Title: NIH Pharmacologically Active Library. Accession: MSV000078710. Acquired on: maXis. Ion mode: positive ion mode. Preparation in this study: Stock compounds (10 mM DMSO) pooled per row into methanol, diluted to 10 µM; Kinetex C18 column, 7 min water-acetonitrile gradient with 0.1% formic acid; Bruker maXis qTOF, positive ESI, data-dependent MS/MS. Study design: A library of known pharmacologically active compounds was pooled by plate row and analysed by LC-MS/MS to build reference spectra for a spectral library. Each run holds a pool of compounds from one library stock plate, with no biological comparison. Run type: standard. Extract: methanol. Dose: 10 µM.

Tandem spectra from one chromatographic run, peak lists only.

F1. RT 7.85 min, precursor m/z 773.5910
106.0884 9
108.0822 10
135.0025 7
151.1424 9
158.0416 7
163.1085 7
177.0844 9
184.8868 9
192.1418 9
203.1421 9
204.9857 9
219.0841 10
219.1734 100
220.1766 12
226.9458 9
284.2645 9
288.1709 8
303.1596 8
305.1777 12
329.1773 8
337.1114 9
341.0367 10
398.2085 9
453.2784 9
509.3398 8
510.3314 9
511.3598 12
540.8340 10
588.2910 7
676.1128 11
690.2004 7
720.1357 7
770.6716 8
771.4066 8
771.4896 10
773.5862 62

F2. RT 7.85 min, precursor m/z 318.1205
53.9409 32
56.9448 37
80.0406 33
91.0550 30
98.9907 31
105.0445 46
106.0617 31
107.0453 55
118.0719 35
123.0877 39
123.1120 31
126.0141 45
127.0183 36
128.0073 35
129.0707 36
130.0761 32
141.0212 58
142.8206 34
147.0981 31
152.0590 35
154.0189 38
156.0154 74
163.1091 66
192.0096 32
194.1530 36
196.0750 57
197.0808 88
202.1178 32
235.0589 44
260.0521 95
262.0505 97
263.0783 33
299.1392 30
301.2315 67
316.1208 100
316.2570 55

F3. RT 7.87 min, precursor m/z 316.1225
55.0090 20
71.9204 22
89.9021 24
104.9068 20
105.0440 68
105.0700 33
107.0500 100
109.0591 21
113.0019 20
116.0092 27
117.0836 26
118.0562 24
119.0839 56
120.0891 33
123.0768 55
126.0081 33
143.0206 29
154.0141 50
156.0126 20
162.0935 23
163.1087 20
176.0267 22
181.0756 24
197.0825 53
209.1217 31
214.0348 20
217.0338 35
232.2024 32
252.1424 27
257.0555 34
258.0968 22
260.0579 98
262.0585 56
275.0550 22
300.0821 25
300.2405 36

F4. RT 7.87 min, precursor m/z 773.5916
116.9350 7
132.0770 7
147.0934 7
163.1147 6
163.1723 7
213.9911 12
219.1731 75
220.1756 20
226.9520 8
230.9878 7
255.1539 7
258.0041 7
267.0953 8
287.1851 6
293.1863 7
303.1744 7
305.1920 12
331.9859 7
385.2151 12
399.2293 7
423.2161 7
429.2484 7
455.3011 12
487.7783 7
495.3065 8
504.5274 6
507.3210 7
509.3225 10
510.3346 6
512.3564 6
537.3870 8
551.3135 7
661.7101 7
695.3667 6
769.6339 6
773.5833 100

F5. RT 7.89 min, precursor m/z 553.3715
107.0831 45
118.9626 34
133.0854 42
133.1037 47
151.1035 40
164.1449 45
165.1308 49
171.1206 42
173.9940 52
220.9591 35
224.9833 36
229.0317 42
232.9066 38
235.2025 40
251.0406 32
253.8552 33
256.1149 36
265.1342 44
271.1409 41
319.1937 44
334.3328 43
346.7841 32
415.4233 45
437.2150 35
475.9295 38
513.2693 37
513.2976 41
514.2845 50
519.3342 34
550.5938 44
550.6008 63
551.2715 44
551.3425 100
551.4205 53
551.6182 37

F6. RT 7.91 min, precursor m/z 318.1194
107.0563 5
115.0572 4
123.0797 5
126.0110 5
141.0210 5
143.0182 5
147.0789 5
154.0290 5
160.0751 5
164.1322 5
174.0904 12
176.0980 5
200.1928 5
203.2032 5
217.1355 5
221.1189 6
230.1517 8
232.1646 7
249.1771 5
258.1765 5
260.0532 7
270.1930 5
284.1983 6
285.2008 5
286.2128 12
287.2152 5
291.1723 5
300.1524 5
300.2313 59
301.2347 19
302.2427 7
303.2451 5
316.1205 5
316.1902 5
316.2612 100
318.1151 5

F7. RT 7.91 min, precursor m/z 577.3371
155.0955 13
162.9511 12
168.9365 55
180.1036 15
180.8951 15
186.1367 12
186.9451 19
186.9686 15
222.2094 16
223.9485 15
224.9381 14
235.2422 13
240.9592 100
242.9534 31
259.1724 12
262.8478 13
265.2055 12
301.1602 13
349.2793 12
359.3611 12
379.4585 14
382.2825 14
409.1498 26
411.1440 26
412.1640 16
457.2964 15
486.3112 15
505.8247 14
515.3820 13
531.3320 13
535.2482 12
535.4064 15
537.1194 17
537.2532 13
539.4375 13
562.3508 13

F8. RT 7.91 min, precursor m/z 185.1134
78.9334 31
100.9571 37
103.0498 35
116.0478 41
116.9974 64
118.9670 46
127.0319 54
129.0454 29
130.0808 50
142.0594 42
145.0702 52
148.0582 25
148.9532 27
154.0661 11
155.0609 51
156.0638 100
157.0874 29
167.1035 15
168.0775 37
169.0723 43
170.0836 73
171.0776 48
171.0971 41
171.1153 31
172.1119 47

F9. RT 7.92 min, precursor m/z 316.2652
105.0638 5
107.0727 5
127.0072 4
148.9458 5
173.0134 4
173.0945 5
182.0507 5
186.1258 5
202.1095 8
203.1322 5
205.1485 4
206.9857 5
209.0181 4
216.1218 4
216.9817 4
218.1425 4
230.1471 14
230.2048 4
231.1541 8
232.1668 4
234.7753 4
245.1750 4
257.0713 4
258.1785 6
259.2011 6
268.2121 5
271.1932 6
288.2112 4
297.1906 4
300.0178 4
300.2303 60
301.2360 19
302.2364 6
310.0534 4
314.3792 7
316.2607 100

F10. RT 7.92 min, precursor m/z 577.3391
95.0853 24
119.0777 18
140.9052 24
147.0789 19
168.9356 30
170.9308 34
178.9488 22
189.9441 20
199.0987 19
222.9551 24
233.1009 21
240.9584 100
242.9543 56
243.9608 36
244.1691 20
248.2385 19
251.1320 18
293.8511 28
377.7389 24
408.2697 21
409.1527 76
410.1458 26
411.1379 21
411.1438 20
417.3483 19
431.3332 19
447.3402 19
503.1734 19
521.2136 22
537.7328 20
574.3851 20
574.4070 23
574.6131 19
575.3334 29
575.3970 20
577.3311 60

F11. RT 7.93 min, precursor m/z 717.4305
106.9471 8
151.1132 9
202.1208 8
202.8543 8
203.1347 9
209.1879 8
221.1484 9
228.1378 10
244.8507 8
259.0281 10
329.2281 9
330.1279 10
346.8581 10
390.0894 9
410.2628 8
411.1260 9
422.9866 9
441.2085 18
441.2449 9
443.3205 9
444.8011 8
467.3103 9
495.3108 10
497.2774 100
498.2804 34
500.6585 9
560.8412 10
578.3263 10
582.3972 10
585.5043 8
618.4152 9
637.4223 9
676.4341 8
678.5115 12
713.4516 10
713.9764 15

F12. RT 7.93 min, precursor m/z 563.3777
106.0680 12
107.0471 16
123.0613 12
159.9592 13
161.0511 14
181.1200 12
189.0864 12
203.1124 11
203.8477 17
208.1298 11
217.0005 16
226.1161 16
248.0911 13
256.1403 11
292.8898 12
302.2837 12
310.3112 13
327.2988 11
331.2101 13
335.1447 13
366.2532 14
380.1915 13
390.1917 13
402.1995 15
410.7790 15
412.4467 12
419.8894 13
448.2600 11
454.2963 13
520.2325 11
521.3732 19
522.3684 15
525.4172 11
561.3866 43
561.4780 12
563.3725 100

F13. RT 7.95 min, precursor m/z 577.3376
122.0983 33
124.9253 25
142.9373 36
152.9514 29
154.0587 27
168.9340 51
169.9379 27
173.1339 29
224.9388 25
225.0489 26
240.9573 100
241.9595 24
242.9581 83
243.8241 29
243.9467 33
317.1593 27
338.1760 25
341.2282 25
350.3589 28
361.1253 27
365.2256 35
379.3034 24
398.0352 24
409.1454 37
411.1425 31
418.3615 28
448.2923 25
533.3776 27
537.3101 29
537.4080 39
537.4977 27
539.3269 27
539.3867 29
539.4329 32
575.3813 26
575.5234 26

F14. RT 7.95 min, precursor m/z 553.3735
102.0681 31
115.0721 36
123.1099 28
133.0624 37
177.1641 31
195.1335 34
200.8326 30
219.0078 38
245.1156 31
263.2029 30
275.1342 30
284.2211 33
301.0600 32
301.2914 36
313.1711 64
362.1586 39
369.1923 27
371.2603 26
374.1499 30
386.0901 30
403.2981 27
405.2591 26
454.4576 33
492.4402 26
495.4217 36
511.3567 34
511.4006 29
517.3448 28
521.4865 27
533.4170 32
550.3419 43
550.3998 36
550.5099 38
550.6224 26
551.3594 100
551.4088 27

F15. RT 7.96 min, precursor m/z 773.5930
115.0764 14
157.1073 13
163.1109 14
174.1279 14
179.1406 12
203.1414 12
203.1498 14
213.0052 13
219.1731 100
220.1745 18
221.1810 12
228.1409 12
231.1602 14
235.1262 12
244.8321 12
251.1289 14
255.1348 13
260.0382 12
261.1403 12
277.1949 12
369.0240 13
397.3207 14
447.2730 13
511.2602 13
529.3427 12
538.4071 12
552.3234 12
589.3445 12
591.3800 14
660.2517 12
663.3956 12
686.5978 13
693.9751 12
746.4703 13
771.4685 15
773.5840 72

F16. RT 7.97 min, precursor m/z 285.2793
48.9096 49
64.9222 65
93.0681 91
104.0546 44
114.9250 62
133.0948 58
135.1159 42
142.0750 44
143.0891 42
146.0959 46
147.1145 63
149.1357 46
150.0827 44
155.0586 45
157.1032 49
161.1373 46
168.0829 44
171.0968 51
182.0779 45
183.0676 48
184.1167 42
184.1356 43
185.1172 100
186.1180 68
196.1193 47
198.1215 56
199.1379 55
203.8681 43
210.1105 42
210.1624 58
212.1436 48
224.1068 51
224.1425 49
229.1857 47
258.1836 48
259.1055 44

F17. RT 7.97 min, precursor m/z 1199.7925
219.1728 8
259.1640 5
290.9689 5
329.1132 6
480.3826 4
482.9993 5
499.4177 5
521.7782 4
537.3927 100
537.7109 4
538.0294 7
538.1494 4
538.3952 61
539.3961 19
540.4025 4
562.3187 4
564.2192 4
583.3317 4
608.3751 4
613.3929 4
632.3683 4
676.3423 6
684.4779 4
685.4313 33
686.4312 13
686.4861 4
687.4308 9
715.1255 4
730.2960 5
879.4464 4
900.5997 5
923.5469 4
1029.9347 4
1184.6584 4
1197.5659 4
1197.7604 8

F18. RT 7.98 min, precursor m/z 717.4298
101.0613 7
107.0874 7
136.0827 7
137.0946 7
149.1259 8
151.1111 7
162.9971 7
194.9281 9
199.1244 7
200.1086 7
221.1518 15
227.0423 7
249.9699 7
283.2564 7
312.2167 7
356.9020 9
356.9434 8
385.2972 8
441.2077 21
443.2161 7
497.2810 100
498.2843 18
499.2837 10
500.2676 7
515.2834 9
537.3954 18
538.3295 8
538.4449 8
543.4492 8
589.2681 7
661.3631 9
672.4243 8
698.4469 8
707.4602 7
713.9922 8
715.4357 7

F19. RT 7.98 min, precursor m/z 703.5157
149.0435 14
221.1550 12
228.1413 12
286.0096 11
293.0641 13
295.1600 12
297.1226 14
312.0831 16
313.1987 13
327.0726 13
344.9967 13
359.3692 13
386.8851 13
405.1916 11
445.3101 14
461.2385 12
479.2384 14
479.2744 18
482.3171 11
527.2666 14
537.4001 16
538.3987 12
554.8485 15
556.7301 15
575.3970 13
579.3714 12
585.4120 14
591.3839 16
593.4161 13
644.3469 12
645.3663 21
646.3823 13
664.3386 23
664.3763 16
701.4216 46
703.5064 100

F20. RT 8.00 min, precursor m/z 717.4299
109.0987 20
117.0859 19
149.1380 10
151.1109 9
153.0895 9
187.9253 11
197.9268 10
207.0376 10
220.8469 9
221.1546 10
222.1562 11
258.1518 11
259.0221 9
275.1247 11
315.8743 9
325.9108 9
329.1708 8
364.9978 10
383.8801 10
391.2978 8
410.2594 9
438.2940 10
441.2179 9
447.2230 9
455.1967 10
483.7123 11
497.2754 100
498.2769 30
499.2856 12
517.2051 9
537.0831 10
537.4167 9
539.3873 9
544.3773 10
714.4151 9
715.4073 9

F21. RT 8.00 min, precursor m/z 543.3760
52.9081 26
103.0559 27
107.0852 39
133.0970 20
134.9357 27
162.9347 40
164.9238 20
177.0159 28
177.1510 22
179.1009 20
180.9437 20
195.9325 22
204.9864 22
216.9773 31
218.9842 21
235.0075 20
273.0454 21
275.0643 22
297.2460 21
304.2841 27
311.3661 21
328.9866 21
330.1031 20
335.1780 20
340.9568 40
399.1642 20
403.1595 20
415.4075 22
505.3151 21
505.3509 24
509.1702 20
525.4854 23
540.3975 100
541.3918 78
541.4695 21
543.3774 36

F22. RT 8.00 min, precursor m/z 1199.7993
135.0699 4
165.1667 4
219.1700 7
243.7933 5
259.1662 4
265.9680 3
277.1488 5
289.2094 3
333.7947 4
355.7859 4
363.1749 3
406.2217 4
429.3107 3
479.3055 3
526.3024 4
534.5353 3
537.0798 4
537.3943 100
538.3978 29
539.3966 12
540.3982 9
564.0330 5
621.3201 5
650.4897 4
676.3575 3
683.4331 4
685.3214 4
685.4302 39
686.4263 8
690.2595 3
711.2555 4
730.4774 4
732.4434 4
900.6168 3
922.5850 3
1197.7859 7

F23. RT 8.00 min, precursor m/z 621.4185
127.9873 10
130.9928 11
142.9422 12
154.0638 11
155.0982 12
162.9158 11
166.1351 11
167.9332 12
168.9345 24
170.9371 20
182.8575 10
186.9482 17
198.9324 11
219.1692 21
224.9415 26
240.9579 89
241.9646 49
242.9578 100
244.9499 10
261.0280 10
319.3114 13
337.1925 11
340.3660 11
409.1439 48
409.1808 12
411.1411 46
412.1468 21
537.3867 16
538.3859 15
577.3350 56
578.3403 45
578.4431 12
579.3218 41
580.3291 14
581.3141 11
621.4117 46

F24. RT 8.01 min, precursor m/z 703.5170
97.0616 35
108.0803 25
118.0981 19
128.1495 26
151.0155 23
181.0426 18
189.1196 22
223.0620 18
228.0330 21
267.0110 20
281.0459 19
351.3062 21
429.0880 19
446.4068 19
479.2516 35
511.4363 21
535.3593 23
537.3981 43
538.4081 18
539.8404 19
540.4788 18
547.1952 24
567.3373 19
589.3065 21
591.3893 59
592.3900 21
603.4020 18
616.3687 18
626.8293 19
666.5684 19
693.4425 21
700.8104 19
701.4285 38
701.4808 19
701.9279 21
703.5067 100

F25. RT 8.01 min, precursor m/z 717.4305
45.0481 13
107.0872 8
120.9486 8
143.0135 8
151.0716 9
152.1205 8
163.9410 8
184.9411 8
193.1513 10
195.9406 16
201.8578 8
221.1485 8
228.1469 8
234.8547 12
235.0469 8
246.8607 11
251.0690 8
266.2275 13
349.2458 9
355.8982 9
363.2238 8
421.7841 12
442.2186 17
446.1666 10
474.1985 8
497.2799 100
498.2735 23
510.1897 8
537.3786 22
589.4266 9
633.4739 9
714.4310 17
714.5032 10
714.5541 8
715.4189 16
715.4650 10

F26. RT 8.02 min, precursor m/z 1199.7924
124.0636 5
219.1729 10
259.1691 4
369.1961 4
369.3338 4
375.1015 4
435.9216 4
444.3354 6
455.9992 5
465.3677 4
482.3251 4
484.7016 4
504.3351 5
522.0865 5
537.2947 4
537.3925 100
538.2261 5
538.3940 60
538.7305 4
539.3928 20
549.3571 5
559.3387 5
632.3272 4
676.3671 4
678.3459 4
684.4440 5
685.4409 19
686.4293 15
687.3177 4
687.4494 4
687.6987 4
730.3058 4
788.4627 6
844.5248 4
1197.7457 6
1199.7806 39

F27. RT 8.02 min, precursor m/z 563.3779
122.0917 15
139.0754 15
146.0933 14
147.0765 22
171.1075 14
172.1114 14
173.1051 15
213.1650 19
218.0809 15
237.0928 17
269.1290 17
282.2682 17
319.7166 17
369.2032 18
370.2831 18
372.0546 24
372.9689 15
389.7791 20
395.1891 15
417.7511 14
419.2291 15
469.4298 15
513.5039 14
513.5580 17
515.1425 20
522.3413 15
523.3817 16
523.4405 16
524.3994 13
537.4008 19
539.2433 15
560.4031 25
560.4788 13
561.3868 33
561.4883 17
563.3773 100

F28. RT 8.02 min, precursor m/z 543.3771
100.0632 36
109.1007 37
129.0635 34
138.1287 36
139.0707 36
147.1127 38
162.9500 52
164.9185 40
167.0443 46
167.9872 35
180.9412 97
218.9753 42
218.9979 40
220.9701 39
220.9863 34
222.9785 36
229.0016 40
234.9554 59
242.9361 37
249.9758 34
252.9648 60
258.0872 42
269.1486 39
275.3093 42
329.1126 37
331.1135 37
352.0001 36
398.2377 36
405.1549 46
410.0574 44
424.1420 35
511.1576 62
525.5624 39
540.3962 45
541.3978 79
541.4252 100

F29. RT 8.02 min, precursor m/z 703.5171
112.1150 26
117.0836 22
124.0702 23
185.1116 27
208.1586 19
209.1476 32
221.1514 19
226.1970 21
229.9725 24
265.0110 19
299.0533 21
301.0496 22
302.8204 23
310.2639 19
315.1280 21
355.0576 22
358.2338 19
367.1338 24
469.8008 22
479.2579 43
480.2597 31
495.2799 19
526.9321 26
534.2448 25
554.4866 19
589.3493 21
591.3871 35
592.3849 36
617.3962 20
630.3767 19
638.6493 19
699.9882 19
700.4924 26
700.6041 24
701.4388 31
703.5067 100

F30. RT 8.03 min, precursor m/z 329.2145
63.9871 40
116.9238 30
122.0895 30
130.1466 39
130.9494 34
134.9402 100
136.9336 65
138.0796 35
138.9252 31
146.9462 31
148.9119 31
152.9539 44
154.9592 34
160.9516 44
160.9728 43
161.9795 42
162.9368 88
174.9273 42
178.9249 40
180.0796 35
180.9416 32
184.1191 39
190.9769 34
198.1198 43
210.9708 38
218.9960 31
220.9714 35
222.9904 46
228.1379 40
232.9950 42
240.2637 36
259.0250 32
273.0911 40
312.2281 37
315.2516 35
327.2917 31

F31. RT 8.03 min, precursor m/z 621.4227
82.0313 12
124.9260 13
150.1337 11
163.1112 19
168.9373 28
170.8837 13
170.9314 25
172.9873 12
186.9478 12
188.9460 15
194.9639 11
213.9387 13
217.1530 13
217.9751 12
222.9496 19
224.9411 35
234.0014 13
240.9550 100
241.9640 12
242.9552 90
244.0980 13
244.9479 28
409.1428 51
410.1449 21
411.1400 32
411.1487 37
412.1446 16
495.2468 13
513.3506 14
577.3398 24
578.3384 48
579.3253 35
580.3351 18
618.4291 13
619.3889 21
621.4151 64

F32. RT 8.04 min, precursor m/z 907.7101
393.2943 16
394.2976 5
537.3937 100
538.3966 30
539.3956 10

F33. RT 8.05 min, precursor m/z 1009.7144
495.2995 33
496.3007 14
537.3932 100
538.3945 24
539.3967 8

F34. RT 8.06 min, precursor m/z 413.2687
95.0815 36
105.0680 36
128.9663 43
135.1114 36
143.0826 36
157.0675 42
158.0919 45
170.0366 27
171.0015 100
177.1615 32
189.0127 61
199.1382 28
200.1366 28
201.1628 33
210.1363 38
217.2030 32
225.1058 31
227.0931 33
229.1885 44
231.2118 39
248.2293 33
257.2248 27
290.1848 28
301.1406 84
302.1364 34
339.2275 31
344.3201 29
352.3925 32
358.2981 28
366.2460 31
369.2996 31
395.3199 31
396.2901 37
399.3588 32
410.3470 34
411.2959 36

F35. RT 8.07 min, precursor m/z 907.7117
393.2943 17
394.2942 6
537.3948 100
538.3955 40
539.3951 9
540.3912 3

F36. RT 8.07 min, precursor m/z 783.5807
108.9283 5
117.0923 3
122.0941 3
129.0522 3
135.1114 6
171.0024 4
177.0529 4
189.0127 6
202.9708 3
218.1868 3
219.1743 3
230.0632 4
252.1931 3
301.1367 18
302.1490 4
307.2563 3
319.1441 3
392.8741 4
392.9485 3
393.2271 4
393.2949 100
394.2969 34
395.3068 8
406.1092 4
413.2619 69
414.2666 22
415.2590 6
424.2078 3
429.3311 3
518.9763 3
623.3953 4
705.3065 3
727.5159 4
738.4603 3
750.9748 4
755.5252 3

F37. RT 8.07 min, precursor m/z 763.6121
171.1076 5
181.0372 6
213.1128 6
219.1699 5
222.9816 5
234.8579 5
238.7508 6
242.9517 5
247.2049 6
249.1534 14
250.9998 6
259.1661 4
281.1544 6
281.1761 6
288.3535 6
304.2910 7
309.1432 6
329.1201 7
338.7255 5
369.2537 6
379.6837 5
393.2926 100
394.3008 25
395.3039 12
422.1401 5
533.3576 5
538.4047 6
539.3777 5
542.3820 8
559.2826 5
623.3903 6
707.4754 5
714.9438 6
742.4845 7
757.4850 5
760.5998 9

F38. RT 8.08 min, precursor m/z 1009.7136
109.1007 5
143.0159 6
152.1378 6
164.1527 7
226.9521 5
231.0968 6
288.8911 7
330.2102 6
346.2085 6
352.0526 6
370.2105 5
418.2559 6
432.8106 7
450.1149 7
494.3062 6
495.2359 6
495.2960 57
495.3821 6
495.4308 6
496.3036 21
497.3147 6
498.2747 6
513.3239 5
518.1378 5
525.3665 7
537.2304 5
537.3916 100
538.3961 48
539.1521 5
539.3954 6
540.4005 5
553.3908 6
567.2848 7
668.2855 5
712.9813 6
723.4468 6

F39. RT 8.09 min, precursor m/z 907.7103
144.0174 7
149.0674 9
175.1459 10
188.9443 8
227.1590 8
243.1968 11
245.1687 9
257.1801 7
347.1735 7
358.1511 8
389.2215 7
391.1755 8
393.1897 7
393.2981 11
394.1296 7
395.3713 8
397.1860 7
464.1622 7
488.4249 7
489.5164 8
496.3172 11
535.8518 9
537.3938 100
537.5718 7
538.3910 36
540.3926 16
545.2875 8
546.3152 8
635.4946 7
639.5100 8
651.4440 7
661.9818 9
668.4655 7
801.5936 9
867.6094 8
904.0938 7

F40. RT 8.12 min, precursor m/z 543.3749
79.0785 30
107.0852 31
111.1163 29
122.1028 29
134.8894 31
134.9380 30
146.9342 33
162.9337 32
165.9324 34
166.1196 31
166.9595 29
170.9760 33
175.0169 35
180.9257 31
180.9488 28
195.0777 35
195.9296 31
218.9821 30
222.9727 55
226.2720 39
230.9935 79
239.0953 31
255.2239 36
256.1565 30
258.8522 30
261.0410 31
303.1393 29
329.1005 52
331.1036 32
405.1524 36
418.4187 35
421.1592 29
423.1508 29
540.3929 100
541.4008 38
541.4521 45
